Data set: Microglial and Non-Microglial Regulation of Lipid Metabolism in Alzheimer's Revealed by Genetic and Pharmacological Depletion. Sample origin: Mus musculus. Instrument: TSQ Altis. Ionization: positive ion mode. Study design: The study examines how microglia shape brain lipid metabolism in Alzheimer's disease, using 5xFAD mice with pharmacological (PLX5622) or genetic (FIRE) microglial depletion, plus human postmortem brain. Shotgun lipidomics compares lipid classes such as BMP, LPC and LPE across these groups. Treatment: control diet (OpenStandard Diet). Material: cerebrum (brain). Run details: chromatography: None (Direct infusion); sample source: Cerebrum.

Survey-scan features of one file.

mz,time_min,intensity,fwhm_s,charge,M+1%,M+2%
728.9,6.91,1.7e5,10,-,-,-
728.1,6.91,1.7e5,163,-,-,-
946.0,6.91,1.7e5,9,1,77,-
917.6,6.91,1.6e5,136,-,-,-
936.7,6.91,1.5e5,132,-,-,-
610.4,6.91,1.5e5,133,-,-,-
949.4,6.91,1.5e5,132,-,-,-
882.1,6.91,1.4e5,5,-,-,-
944.5,6.91,1.4e5,135,-,-,-
991.4,6.91,1.4e5,10,-,-,-
665.5,6.91,1.4e5,135,-,-,-
976.4,6.91,1.4e5,10,-,-,-
941.5,6.91,1.4e5,6,-,-,-
998.5,6.91,1.3e5,10,1,88,-
706.8,6.91,1.3e5,6,-,-,-
990.4,6.91,1.3e5,148,-,-,-
962.6,6.91,1.2e5,9,-,-,-
978.2,6.91,1.2e5,131,-,-,-
922.0,6.91,9.9e4,7,-,-,-
629.8,6.92,1.9e5,131,-,-,-
880.6,6.92,1.8e5,9,-,-,-
616.9,6.92,1.8e5,135,-,-,-
670.4,6.92,1.7e5,10,-,-,-
656.2,6.92,1.7e5,8,-,-,-
906.5,6.92,1.7e5,132,-,-,-
916.2,6.92,1.6e5,10,-,-,-
627.1,6.92,1.6e5,10,-,-,-
686.3,6.92,1.6e5,134,-,-,-
971.7,6.92,1.6e5,10,-,-,-
929.5,6.92,1.5e5,6,-,-,-
951.8,6.92,1.5e5,11,-,-,-
974.1,6.92,1.5e5,8,1,86,-
928.6,6.92,1.5e5,137,-,-,-
920.3,6.92,1.4e5,10,-,-,-
878.0,6.92,1.4e5,5,-,-,-
982.7,6.92,1.3e5,14,1,80,-
904.9,6.92,1.3e5,7,-,-,-
955.5,6.92,1.3e5,12,-,-,-
966.6,6.92,1.3e5,139,-,-,-
684.7,6.92,1.1e5,10,-,-,-
649.8,6.92,1.0e5,10,-,-,-
662.6,6.93,1.7e5,135,-,-,-
622.3,6.93,1.7e5,139,-,-,-
641.1,6.93,1.7e5,10,-,-,-
714.1,6.93,1.7e5,6,-,-,-
685.2,6.93,1.6e5,11,-,-,-
875.8,6.93,1.6e5,8,-,-,-
666.4,6.93,1.5e5,132,-,-,-
627.5,6.93,1.5e5,134,-,-,-
940.6,6.93,1.5e5,135,1,95,-
644.9,6.93,1.4e5,137,-,-,-
702.5,6.93,1.4e5,143,-,-,-
891.6,6.93,1.4e5,145,-,-,-
865.9,6.93,1.3e5,134,-,-,-
987.4,6.93,1.3e5,137,1,97,-
919.4,6.93,1.3e5,134,-,-,-
979.0,6.93,1.3e5,10,-,-,-
929.0,6.93,1.2e5,6,-,-,-
994.2,6.93,1.2e5,137,-,-,-
989.8,6.93,1.2e5,6,-,-,-
926.0,6.93,1.1e5,134,-,-,-
981.2,6.93,1.1e5,7,-,-,-
912.0,6.93,9.9e4,137,-,-,-
942.6,6.95,1.7e5,10,1,76,-
992.5,6.95,1.7e5,8,1,59,-
650.6,6.95,1.6e5,147,-,-,-
628.4,6.95,1.6e5,138,-,-,-
908.4,6.95,1.5e5,11,-,-,-
912.9,6.95,1.5e5,137,-,-,-
886.1,6.95,1.5e5,8,-,-,-
926.6,6.95,1.5e5,135,-,-,-
948.6,6.95,1.5e5,10,-,-,-
932.7,6.95,1.5e5,131,1,90,-
960.3,6.95,1.5e5,7,1,77,-
644.3,6.95,1.5e5,130,-,-,-
645.9,6.95,1.4e5,6,-,-,-
893.3,6.95,1.4e5,128,-,-,-
931.0,6.95,1.4e5,132,-,-,-
959.4,6.95,1.4e5,131,-,-,-
943.6,6.95,1.4e5,141,-,-,-
996.5,6.95,1.3e5,10,-,-,-
956.9,6.95,1.2e5,4,-,-,-
897.0,6.95,1.1e5,7,-,-,-
967.2,6.95,1.0e5,129,-,-,-
963.1,6.95,9.5e4,130,-,-,-
643.3,6.96,1.6e5,136,-,-,-
900.6,6.96,1.6e5,135,-,-,-
745.8,6.96,1.6e5,142,-,-,-
688.7,6.96,1.6e5,133,-,-,-
893.6,6.96,1.6e5,133,-,-,-
910.3,6.96,1.5e5,9,1,86,-
915.3,6.96,1.5e5,10,-,-,-
950.5,6.96,1.5e5,8,-,-,-
937.5,6.96,1.5e5,133,-,-,-
921.6,6.96,1.4e5,10,1,84,-
919.7,6.96,1.4e5,132,1,91,-
976.8,6.96,1.4e5,126,-,-,-
952.6,6.96,1.4e5,135,-,-,-
995.7,6.96,1.4e5,136,1,89,-
967.7,6.96,1.3e5,11,-,-,-
945.5,6.96,1.3e5,10,-,-,-
622.7,6.96,1.3e5,129,-,-,-
935.4,6.96,1.3e5,10,-,-,-
975.8,6.96,1.1e5,4,-,-,-
881.6,6.97,1.8e5,133,-,-,-
720.0,6.97,1.8e5,134,-,-,-
886.6,6.97,1.7e5,134,-,-,-
659.5,6.97,1.7e5,137,-,-,-
859.7,6.97,1.7e5,124,-,-,-
635.5,6.97,1.6e5,127,-,-,-
890.6,6.97,1.6e5,132,-,-,-
880.1,6.97,1.5e5,125,-,-,-
903.4,6.97,1.5e5,5,-,-,-
650.3,6.97,1.5e5,131,-,-,-
916.8,6.97,1.5e5,6,-,-,-
910.7,6.97,1.5e5,10,-,-,-
986.7,6.97,1.4e5,134,1,92,-
640.3,6.97,1.4e5,135,-,-,-
984.6,6.97,1.3e5,14,-,-,-
943.1,6.97,1.2e5,126,-,-,-
995.1,6.97,1.2e5,7,-,-,-
957.8,6.97,1.2e5,10,-,-,-
902.5,6.97,1.1e5,16,-,-,-
973.6,6.97,1.1e5,130,-,-,-
634.4,6.99,1.9e5,132,-,-,-
720.5,6.99,1.8e5,134,-,-,-
706.4,6.99,1.7e5,136,-,-,-
997.7,6.99,1.6e5,132,-,-,-
946.5,6.99,1.6e5,134,1,72,-
729.3,6.99,1.6e5,137,-,-,-
626.0,6.99,1.5e5,6,-,-,-
672.2,6.99,1.5e5,137,-,-,-
924.8,6.99,1.5e5,135,-,-,-
630.4,6.99,1.4e5,142,-,-,-
929.6,6.99,1.3e5,136,-,-,-
940.1,6.99,1.1e5,11,-,-,-
928.0,6.99,7.5e4,125,-,-,-
718.3,7.00,1.5e5,150,-,-,-
932.2,7.00,6.8e4,128,-,-,-
924.2,7.00,6.7e4,133,-,-,-
581.3,9.04,7.0e4,9,-,-,-
357.1,9.07,1.3e5,60,-,-,-
546.1,9.07,1.0e5,7,-,-,-
367.1,9.09,1.4e5,60,-,-,-
542.2,9.09,8.9e4,33,-,-,-
599.2,9.11,1.4e5,60,-,-,-
486.3,9.11,1.2e5,59,-,-,-
596.4,9.11,1.1e5,18,-,-,-
482.2,9.11,1.0e5,21,-,-,-
583.2,9.11,9.8e4,48,-,-,-
470.2,9.11,7.9e4,42,-,-,-
498.5,9.13,7.8e4,8,-,-,-
390.2,9.13,6.4e4,13,-,-,-
597.4,9.15,1.1e5,43,-,-,-
978.6,9.15,7.8e4,9,-,-,-
989.6,9.15,6.8e4,12,-,-,-
550.3,9.17,1.4e5,186,-,-,-
921.6,9.17,9.8e4,10,1,69,-
880.9,9.17,9.5e4,7,-,-,-
436.2,9.17,9.0e4,25,-,-,-
492.3,9.17,8.6e4,34,-,-,-
626.4,9.17,7.7e4,17,-,-,-
937.3,9.17,6.1e4,9,-,-,-
997.3,9.17,5.9e4,12,-,-,-
931.9,9.17,5.8e4,14,-,-,-
454.2,9.20,1.3e5,60,-,-,-
394.2,9.20,1.1e5,60,-,-,-
514.3,9.20,9.4e4,7,-,-,-
972.1,9.20,7.9e4,33,-,-,-
416.2,9.20,7.5e4,17,-,-,-
959.4,9.20,6.9e4,13,-,-,-
582.3,9.20,6.6e4,16,-,-,-
951.7,9.20,6.5e4,10,-,-,-
879.5,9.22,8.4e4,38,-,-,-
544.2,9.22,7.7e4,21,-,-,-
664.4,9.22,7.5e4,14,-,-,-
489.2,9.24,1.4e5,60,-,-,-
594.4,9.24,1.2e5,198,-,-,-
985.7,9.24,9.5e4,10,-,-,-
590.4,9.24,8.8e4,186,-,-,-
935.5,9.24,8.1e4,10,-,-,-
881.5,9.24,8.1e4,13,-,-,-
874.6,9.24,7.9e4,13,-,-,-
614.2,9.24,7.1e4,14,-,-,-
400.2,9.26,1.6e5,60,-,-,-
403.2,9.26,1.3e5,26,-,-,-
504.3,9.26,1.2e5,180,-,-,-
831.4,9.26,1.2e5,14,-,-,-
592.3,9.26,8.2e4,33,-,-,-
905.7,9.26,7.8e4,16,-,-,-
920.5,9.26,7.0e4,18,-,-,-
827.5,9.28,1.2e5,33,-,-,-
563.3,9.28,1.1e5,212,-,-,-
960.1,9.31,8.1e4,8,-,-,-
884.0,9.31,6.7e4,9,-,-,-
950.4,9.31,6.3e4,13,-,-,-
477.2,9.33,1.8e5,60,-,-,-
568.4,9.33,9.8e4,182,-,-,-
994.5,9.33,9.2e4,25,-,-,-
523.3,9.33,8.4e4,26,-,-,-
